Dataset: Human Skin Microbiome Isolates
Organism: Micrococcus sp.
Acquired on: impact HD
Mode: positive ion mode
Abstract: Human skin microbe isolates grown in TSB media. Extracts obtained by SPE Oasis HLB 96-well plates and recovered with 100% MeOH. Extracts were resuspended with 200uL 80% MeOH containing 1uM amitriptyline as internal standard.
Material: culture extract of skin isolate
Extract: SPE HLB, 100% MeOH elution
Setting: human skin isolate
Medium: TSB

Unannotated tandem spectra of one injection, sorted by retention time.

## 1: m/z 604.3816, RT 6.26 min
S (over 50%)	604.3810
M (15 to 50%)	602.3663
W (up to 15%)	474.2411; 492.2542; 546.3041; 547.3041; 548.3182; 549.3204; 550.3242

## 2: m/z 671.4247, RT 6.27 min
S (over 50%)	360.2060; 407.2336; 496.4398; 671.4230
M (15 to 50%)	361.2087; 408.2389; 495.4368
W (up to 15%)	95.0553; 97.0717; 123.0887; 283.2556; 311.2828; 375.1819; 376.1898; 449.2568; 450.2627; 497.4406; 498.4479

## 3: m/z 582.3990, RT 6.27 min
S (over 50%)	230.1016; 232.1163; 276.1102
M (15 to 50%)	179.0134; 202.1055; 204.1219; 231.1057; 248.1127; 302.0898; 304.1064; 322.1155
W (up to 15%)	203.0865; 233.1219; 260.0772; 260.1130; 294.1223; 323.1214; 558.0134

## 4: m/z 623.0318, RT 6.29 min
S (over 50%)	540.0040; 623.0313
M (15 to 50%)	393.9633; 455.9834; 475.9900; 477.9856; 558.0147
W (up to 15%)	269.9233; 289.9330; 290.9156; 291.9266; 331.9441; 351.9516; 353.9468; 413.9705; 415.9665; 457.9792; 541.0055

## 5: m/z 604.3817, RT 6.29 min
S (over 50%)	604.3807
M (15 to 50%)	602.3655
W (up to 15%)	474.2404; 492.2491; 546.3036; 547.3007; 548.3171; 549.3215; 550.3197

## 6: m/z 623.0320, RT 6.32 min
S (over 50%)	540.0035; 623.0316
M (15 to 50%)	393.9644; 455.9826; 475.9896; 477.9859; 558.0146
W (up to 15%)	287.9360; 289.9312; 290.9153; 291.9264; 331.9438; 351.9509; 395.9597; 413.9694; 415.9663; 457.9789; 541.0057

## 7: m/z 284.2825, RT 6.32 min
S (over 50%)	284.2817
W (up to 15%)	88.0454; 93.0371; 95.0586; 97.0694; 102.0628; 111.0513; 116.0806; 135.0912; 144.1158; 172.1472; 186.1621; 228.2177

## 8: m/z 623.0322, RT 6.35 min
S (over 50%)	540.0044; 623.0311
M (15 to 50%)	393.9637; 455.9836; 475.9891; 477.9855; 558.0145
W (up to 15%)	125.9658; 289.9310; 290.9157; 331.9443; 333.9407; 351.9526; 353.9460; 413.9709; 415.9676; 457.9773; 541.0067

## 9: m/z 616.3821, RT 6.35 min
S (over 50%)	616.3820
M (15 to 50%)	540.0038
W (up to 15%)	287.9364; 331.9425; 351.9524; 393.9637; 413.9700; 415.9661; 455.9845; 457.9797; 475.9897; 477.9848; 486.2423; 504.2551; 558.0167; 560.3175; 561.3214; 562.3278

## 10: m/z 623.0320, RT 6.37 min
S (over 50%)	540.0043; 623.0318
M (15 to 50%)	393.9639; 455.9827; 475.9896; 477.9856; 558.0150
W (up to 15%)	287.9347; 289.9327; 290.9164; 331.9436; 333.9413; 351.9518; 353.9475; 413.9702; 415.9668; 457.9781; 541.0070

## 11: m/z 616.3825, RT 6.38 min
S (over 50%)	616.3821
M (15 to 50%)	540.0042
W (up to 15%)	311.9373; 331.9413; 349.9590; 351.9503; 353.9469; 393.9617; 413.9706; 415.9658; 455.9831; 457.9823; 475.9887; 477.9849; 558.0173; 560.3176; 561.3210; 562.3317

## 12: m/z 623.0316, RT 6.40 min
S (over 50%)	540.0038; 623.0309
M (15 to 50%)	393.9632; 455.9828; 475.9894; 477.9856; 558.0153
W (up to 15%)	269.9240; 289.9291; 290.9146; 331.9436; 351.9521; 373.9576; 413.9707; 415.9662; 457.9778; 478.9816; 541.0079

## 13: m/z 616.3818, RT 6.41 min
S (over 50%)	540.0035; 616.3824
M (15 to 50%)	393.9624; 413.9716; 415.9658; 455.9831; 475.9902; 477.9849; 558.0149
W (up to 15%)	269.9227; 274.9208; 289.9292; 331.9443; 333.9414; 351.9525; 391.9620; 457.9806; 560.3188

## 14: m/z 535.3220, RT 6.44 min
S (over 50%)	535.3205
W (up to 15%)	225.0239; 281.2808; 282.2665; 479.2567; 480.2637

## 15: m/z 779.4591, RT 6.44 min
S (over 50%)	523.4697
M (15 to 50%)	524.4719; 779.4578
W (up to 15%)	95.0563; 109.0734; 123.0908; 125.1060; 137.1078; 151.1238; 207.1931; 299.2461

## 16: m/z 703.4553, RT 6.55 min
S (over 50%)	194.9840
M (15 to 50%)	509.4538
W (up to 15%)	97.0727; 176.9725; 195.9871; 510.4582; 511.4600; 531.4313; 532.4384; 563.5087; 564.5094; 703.4544

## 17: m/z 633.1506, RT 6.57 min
S (over 50%)	633.1501
M (15 to 50%)	223.0477; 301.0502; 355.0622; 356.0636; 357.0612
W (up to 15%)	224.0509; 225.0419; 226.0267; 227.0249; 284.9976; 286.9948; 299.0532; 300.0512; 302.0488; 358.0587; 361.0168; 373.0861

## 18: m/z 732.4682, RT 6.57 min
S (over 50%)	732.4686
M (15 to 50%)	730.4531
W (up to 15%)	105.0415; 122.0703; 194.9852; 341.2648; 363.2429; 561.4498; 565.5179; 602.3319; 620.3434; 674.3807; 675.3979; 676.4027; 677.4053; 678.4126

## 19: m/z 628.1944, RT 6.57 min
S (over 50%)	223.0470; 225.0257; 299.0498; 355.0608; 356.0609
M (15 to 50%)	224.0466; 281.0380; 284.9976; 285.9969; 300.0501; 357.0599; 359.0208; 371.0922
W (up to 15%)	266.9866; 341.0107; 360.0191; 373.0841; 625.0375

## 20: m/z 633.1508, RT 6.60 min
S (over 50%)	357.0598; 633.1502
M (15 to 50%)	223.0482; 225.0259; 299.0515; 301.0469; 356.0592; 358.0578
W (up to 15%)	73.0132; 224.0495; 226.0250; 227.0208; 284.9981; 285.9951; 286.9933; 300.0470; 355.0611; 361.0207

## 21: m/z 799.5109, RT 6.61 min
S (over 50%)	283.0057; 799.5110
M (15 to 50%)	407.2374; 488.2937; 523.4699
W (up to 15%)	279.1450; 360.2082; 408.2379; 409.2390; 429.1923; 489.2976; 504.2821; 509.4504; 524.4755; 577.3493; 578.3506; 663.4093; 664.4120

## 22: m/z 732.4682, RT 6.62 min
S (over 50%)	732.4682
M (15 to 50%)	730.4533
W (up to 15%)	194.9855; 602.3350; 620.3410; 674.3885; 675.3878; 676.4049; 677.4096

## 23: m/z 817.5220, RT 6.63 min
S (over 50%)	817.5203
W (up to 15%)	286.9810; 407.2418; 495.4319; 523.4630; 524.4742; 645.4084; 761.4536; 762.4649; 813.5174; 814.5250; 815.5889

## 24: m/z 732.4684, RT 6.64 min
S (over 50%)	732.4677
M (15 to 50%)	730.4522
W (up to 15%)	194.9840; 279.1425; 556.3228; 561.4454; 602.3262; 674.3879; 675.4026; 676.4049; 677.4092

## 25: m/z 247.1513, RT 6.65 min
S (over 50%)	124.0616
M (15 to 50%)	148.0642
W (up to 15%)	83.0284; 98.0297; 107.0333; 120.0539; 121.0614; 125.0654; 154.0506; 165.0923; 172.0915

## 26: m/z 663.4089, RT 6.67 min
S (over 50%)	663.4089
W (up to 15%)	95.0559; 109.0728; 123.0895; 423.1862; 495.4368; 496.4370; 533.2699; 551.2812; 607.3439; 608.3491; 609.3543

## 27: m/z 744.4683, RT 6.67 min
S (over 50%)	744.4680
W (up to 15%)	194.9835; 341.2622; 495.4359; 509.4556; 575.4625; 576.4681; 614.3345; 615.3331; 622.0250; 632.3497; 633.3436; 688.4025; 689.4047; 690.4260; 691.4426

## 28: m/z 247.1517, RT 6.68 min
S (over 50%)	124.0611
M (15 to 50%)	148.0638
W (up to 15%)	83.0287; 98.0311; 103.0266; 107.0327; 120.0547; 125.0453; 125.0647; 131.0238; 149.0627; 154.0514; 165.0911; 189.0919

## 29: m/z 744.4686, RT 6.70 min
S (over 50%)	744.4680
W (up to 15%)	194.9840; 341.2621; 509.4511; 575.4587; 614.3313; 622.0277; 632.3415; 688.4083; 689.4083; 690.4117

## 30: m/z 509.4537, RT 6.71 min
S (over 50%)	509.4532
M (15 to 50%)	85.0710; 95.0562; 109.0732; 123.0900; 256.2497; 283.2496
W (up to 15%)	81.0375; 83.0539; 96.0618; 97.0728; 110.0759; 137.1062; 151.1246; 257.2527; 284.2565; 311.2842; 507.3624

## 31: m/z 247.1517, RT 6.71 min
S (over 50%)	124.0609
M (15 to 50%)	148.0642
W (up to 15%)	70.0312; 83.0296; 107.0319; 120.0541; 125.0647; 149.0690; 154.0506; 165.0918; 172.0916

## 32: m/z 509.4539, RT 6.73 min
S (over 50%)	509.4537
M (15 to 50%)	85.0693; 95.0559; 137.1082; 256.2490; 283.2484
W (up to 15%)	71.0522; 81.0374; 83.0532; 97.0722; 105.0415; 109.0745; 111.0869; 123.0915; 193.1773; 207.1921; 211.1877; 284.2520

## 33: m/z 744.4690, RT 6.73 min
S (over 50%)	744.4677
W (up to 15%)	194.9835; 289.1282; 341.2549; 342.2688; 495.4402; 509.4524; 510.4560; 523.4807; 575.4664; 614.3284; 615.3387; 622.0350; 632.3365; 688.4060; 689.4094; 690.4185; 691.4147

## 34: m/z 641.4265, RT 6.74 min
S (over 50%)	215.0525; 233.0649; 261.0613; 263.0773; 289.1315; 307.0687; 317.1288
M (15 to 50%)	187.0573; 219.0481; 235.0805; 243.0494; 261.1353; 275.1142; 279.0726; 290.1348; 363.2094; 391.2041; 523.4686

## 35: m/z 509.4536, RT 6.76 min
S (over 50%)	509.4553
M (15 to 50%)	95.0564; 109.0740; 123.0914; 137.1088; 256.2490; 283.2520
W (up to 15%)	71.0524; 81.0385; 85.0690; 97.0714; 105.0425; 107.0572; 111.0907; 122.0699; 151.1271; 228.2161; 257.2488

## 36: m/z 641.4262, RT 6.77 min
S (over 50%)	215.0524; 233.0648; 289.1309; 317.1277
M (15 to 50%)	187.0556; 219.0475; 235.0805; 243.0504; 261.0620; 261.1352; 263.0784; 275.1155; 279.0739; 307.0700; 363.2076; 391.2041; 523.4696; 545.4504

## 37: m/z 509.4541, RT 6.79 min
S (over 50%)	509.4542
M (15 to 50%)	95.0562; 123.0909; 256.2505; 283.2498
W (up to 15%)	71.0530; 81.0383; 83.0536; 85.0702; 97.0723; 109.0742; 110.0767; 111.0875; 137.1080; 151.1256; 152.1309; 171.0441; 211.1863

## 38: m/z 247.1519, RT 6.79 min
S (over 50%)	124.0609
M (15 to 50%)	148.0636
W (up to 15%)	83.0296; 98.0314; 107.0326; 120.0532; 125.0641; 149.0653; 150.0389; 153.0416; 154.0493; 165.0897; 166.0983; 172.0901; 189.0937

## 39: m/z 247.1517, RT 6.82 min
S (over 50%)	124.0609
M (15 to 50%)	148.0638
W (up to 15%)	83.0288; 98.0309; 103.0248; 107.0326; 120.0543; 125.0648; 154.0515; 165.0930; 189.0926

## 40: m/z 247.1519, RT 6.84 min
S (over 50%)	124.0609
M (15 to 50%)	148.0630; 154.0519
W (up to 15%)	83.0298; 98.0310; 107.0315; 120.0546; 125.0638; 149.0681; 165.0916

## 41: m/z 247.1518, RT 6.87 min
S (over 50%)	124.0609
M (15 to 50%)	148.0640
W (up to 15%)	83.0284; 98.0295; 103.0251; 107.0323; 120.0545; 125.0629; 153.0425; 154.0522; 165.0909; 172.0897

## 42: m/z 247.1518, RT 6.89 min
S (over 50%)	124.0608
M (15 to 50%)	148.0635
W (up to 15%)	83.0279; 103.0257; 107.0328; 111.9994; 120.0537; 121.0539; 125.0653; 149.0639; 154.0525; 165.0918; 245.1167

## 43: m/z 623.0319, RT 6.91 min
S (over 50%)	540.0041; 623.0316
M (15 to 50%)	393.9632; 413.9702; 455.9827; 475.9906; 477.9855; 558.0152
W (up to 15%)	287.9352; 289.9315; 290.9160; 331.9438; 351.9516; 353.9467; 373.9562; 415.9664; 457.9791; 541.0065

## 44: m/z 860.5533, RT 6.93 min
S (over 50%)	860.5529
M (15 to 50%)	858.5381
W (up to 15%)	194.9861; 495.4454; 689.4385; 725.4372; 726.4418; 802.4678; 803.4712; 804.4885; 805.4944

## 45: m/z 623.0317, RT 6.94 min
S (over 50%)	540.0037; 623.0316
M (15 to 50%)	393.9636; 413.9710; 455.9827; 475.9893; 477.9853; 558.0153
W (up to 15%)	269.9229; 289.9311; 311.9346; 331.9438; 351.9521; 373.9556; 395.9597; 415.9657; 457.9792; 541.0062

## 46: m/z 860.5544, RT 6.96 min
S (over 50%)	858.5374; 860.5517
W (up to 15%)	194.9834; 198.9534; 415.1730; 471.2403; 495.4321; 509.4496; 527.3131; 689.4408; 690.4523; 725.4306; 726.4346; 802.4813; 804.4899; 857.1843; 858.1844; 858.4505

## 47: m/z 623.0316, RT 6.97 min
S (over 50%)	540.0037; 623.0314
M (15 to 50%)	393.9643; 455.9830; 475.9897; 477.9853; 558.0148
W (up to 15%)	269.9235; 289.9304; 290.9155; 331.9441; 351.9494; 353.9457; 373.9548; 413.9704; 415.9666; 457.9783; 541.0059

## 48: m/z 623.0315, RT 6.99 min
S (over 50%)	540.0035; 623.0319
M (15 to 50%)	393.9641; 413.9709; 455.9830; 475.9894; 477.9857; 558.0152
W (up to 15%)	125.9662; 287.9359; 289.9312; 290.9164; 331.9435; 351.9512; 353.9483; 415.9660; 457.9787; 541.0068

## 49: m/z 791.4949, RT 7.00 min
S (over 50%)	791.4950
W (up to 15%)	171.0414; 283.0056; 509.4600; 679.3696; 735.4316; 736.4368; 737.4409

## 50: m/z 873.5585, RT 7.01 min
S (over 50%)	873.5579
M (15 to 50%)	194.9832
W (up to 15%)	195.9873; 198.9562; 495.4312; 509.4490; 510.4521; 531.4371; 703.4562; 704.4531; 705.4626; 725.4473; 726.4448; 742.4204; 816.4924; 817.5019; 818.4973; 819.5088

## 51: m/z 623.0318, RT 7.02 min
S (over 50%)	540.0039; 623.0318
M (15 to 50%)	393.9645; 455.9825; 475.9893; 477.9849; 558.0153
W (up to 15%)	287.9359; 289.9315; 290.9164; 331.9445; 351.9507; 353.9468; 395.9609; 413.9713; 415.9663; 457.9782; 541.0069

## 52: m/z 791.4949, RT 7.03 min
S (over 50%)	791.4952
W (up to 15%)	661.3557; 679.3652; 735.4292; 736.4335

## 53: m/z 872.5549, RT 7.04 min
S (over 50%)	872.5522
M (15 to 50%)	194.9832
W (up to 15%)	509.4547; 510.4590; 531.4373; 703.4506; 704.4512; 725.4289; 726.4553; 816.4972; 817.4882; 818.4979

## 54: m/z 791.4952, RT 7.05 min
S (over 50%)	791.4951
W (up to 15%)	661.3616; 735.4315; 736.4365

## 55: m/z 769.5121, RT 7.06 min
S (over 50%)	269.0663; 315.0760; 333.0878; 351.0984; 379.0946; 389.1509; 445.2168
M (15 to 50%)	287.0792; 305.0919; 315.1501; 334.0887; 343.1452; 361.0836; 361.1588; 371.1404; 417.2204; 435.1586; 519.2905

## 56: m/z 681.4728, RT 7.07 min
S (over 50%)	509.4536
M (15 to 50%)	510.4566
W (up to 15%)	71.0518; 81.0379; 85.0705; 95.0560; 97.0712; 109.0731; 111.0887; 123.0905; 137.1079; 211.1880; 225.2042; 285.2298; 299.2465; 369.2551; 495.2667; 511.4605

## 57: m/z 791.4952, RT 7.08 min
S (over 50%)	791.4948
W (up to 15%)	661.3582; 662.3625; 679.3708; 735.4312; 736.4370; 737.4382

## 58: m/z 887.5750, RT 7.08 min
S (over 50%)	887.5759
W (up to 15%)	105.0414; 122.0704; 194.9845; 299.2430; 369.2580; 370.2676; 387.2672; 509.4546; 519.2964; 645.3471; 646.3418; 725.4352

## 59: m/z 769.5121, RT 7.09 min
S (over 50%)	269.0679; 287.0785; 315.0753; 333.0852; 343.1458; 371.1394; 379.0931; 389.1511; 445.2177
M (15 to 50%)	241.0696; 315.1481; 334.0899; 351.0991; 361.0830; 361.1565; 417.2203; 463.2291; 519.2892

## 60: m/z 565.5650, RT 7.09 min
S (over 50%)	282.2670; 310.2998
M (15 to 50%)	281.2830; 283.2706; 299.2934; 309.3159; 311.3031; 327.3287
W (up to 15%)	284.2787; 300.2994; 312.3082; 328.3349; 565.5654

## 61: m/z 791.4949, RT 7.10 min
S (over 50%)	791.4946
W (up to 15%)	661.3551; 679.3695; 735.4325; 736.4330; 737.4401

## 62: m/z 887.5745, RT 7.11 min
S (over 50%)	887.5751
W (up to 15%)	105.0415; 122.0695; 194.9841; 299.2451; 369.2584; 370.2627; 509.4527; 523.4686; 524.4750; 645.3480; 646.3504; 717.4662; 725.4348

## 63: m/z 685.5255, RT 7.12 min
S (over 50%)	194.9844; 299.2467; 369.2548; 510.4588
M (15 to 50%)	95.0555; 109.0024; 123.0904; 127.0117; 300.2495; 370.2581; 495.4367; 509.4529; 511.4600
W (up to 15%)	109.0743; 111.0907; 125.1084; 183.0451; 327.2457

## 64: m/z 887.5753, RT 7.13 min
S (over 50%)	887.5749
W (up to 15%)	122.0708; 194.9843; 299.2445; 369.2586; 370.2576; 523.4669; 645.3477; 717.4729

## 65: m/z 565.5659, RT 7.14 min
S (over 50%)	282.2673; 310.3000
M (15 to 50%)	283.2699; 299.2933; 309.3155; 311.3023; 327.3262
W (up to 15%)	281.2815; 300.2972; 312.3098; 328.3288; 565.5674

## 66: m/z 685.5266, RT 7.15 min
S (over 50%)	194.9839; 510.4580
M (15 to 50%)	123.0914; 299.2466; 369.2551; 495.4335; 509.4512; 511.4594
W (up to 15%)	95.0556; 97.0724; 109.0014; 109.0729; 127.0147; 285.2265; 286.2323; 300.2509; 370.2616; 496.4401

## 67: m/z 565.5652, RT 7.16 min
S (over 50%)	282.2661; 310.2995
M (15 to 50%)	283.2697; 299.2947; 311.3015; 327.3274
W (up to 15%)	281.2810; 284.2715; 300.2971; 309.3150; 312.3069; 328.3315; 565.5596

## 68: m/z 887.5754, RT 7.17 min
S (over 50%)	887.5754
W (up to 15%)	194.9850; 198.9581; 208.1978; 299.2453; 509.4549; 523.4699; 524.4792; 545.4574; 645.3475; 717.4678; 718.4675; 725.4304; 726.4385; 739.4623

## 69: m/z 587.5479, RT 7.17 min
S (over 50%)	587.5469
W (up to 15%)	531.2469; 558.0199; 585.4501; 586.0469

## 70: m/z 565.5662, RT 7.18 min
S (over 50%)	282.2666; 310.3000
M (15 to 50%)	283.2705; 299.2933; 311.3030
W (up to 15%)	281.2838; 284.2812; 300.2962; 309.3141; 312.3084; 327.3265; 328.3265; 565.5691

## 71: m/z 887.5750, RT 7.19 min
S (over 50%)	887.5748
W (up to 15%)	194.9844; 299.2465; 369.2554; 388.2715; 509.4535; 510.4573; 523.4655; 524.4761; 645.3409; 717.4705; 718.4774; 725.4354; 739.4539

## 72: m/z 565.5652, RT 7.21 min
S (over 50%)	282.2662; 310.3000
M (15 to 50%)	281.2824; 283.2699; 309.3151; 311.3026; 327.3271
W (up to 15%)	284.2748; 299.2934; 300.2967; 312.3074; 328.3302; 565.5618

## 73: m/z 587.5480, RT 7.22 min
S (over 50%)	587.5477
W (up to 15%)	308.2830; 363.0504; 419.1154; 475.1803; 476.1888; 531.2498; 558.0153; 585.0652; 585.4464; 585.4800; 586.0464

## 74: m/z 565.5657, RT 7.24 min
S (over 50%)	282.2666; 310.2995
M (15 to 50%)	281.2833; 283.2706; 299.2944; 309.3152; 311.3027; 327.3265
W (up to 15%)	300.2972; 312.3097; 328.3293; 565.5663
